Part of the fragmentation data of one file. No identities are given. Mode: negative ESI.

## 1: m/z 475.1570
149.098	79
151.076	162
193.087	999

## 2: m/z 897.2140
329.054	79
413.080	52
431.091	131
432.095	27
449.102	999
450.106	240
451.109	44

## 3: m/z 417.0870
133.029	185
134.030	35
149.023	22
150.022	24
151.003	78
151.011	23
175.036	32
197.053	30
197.066	50
199.042	39
215.032	48
217.061	23
241.053	114
244.026	38
256.034	62
256.043	38
284.025	24
284.042	24
285.039	999
286.047	40
286.058	38
287.044	117

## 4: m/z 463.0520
118.895	63
133.030	67
149.103	53
173.021	61
186.030	45
200.004	120
201.010	73
216.001	49
217.004	57
221.069	122
229.010	104
271.996	96
272.005	57
284.001	45
292.948	94
299.990	999
300.984	416
300.999	943
302.002	228
302.179	49
307.009	80
394.865	67
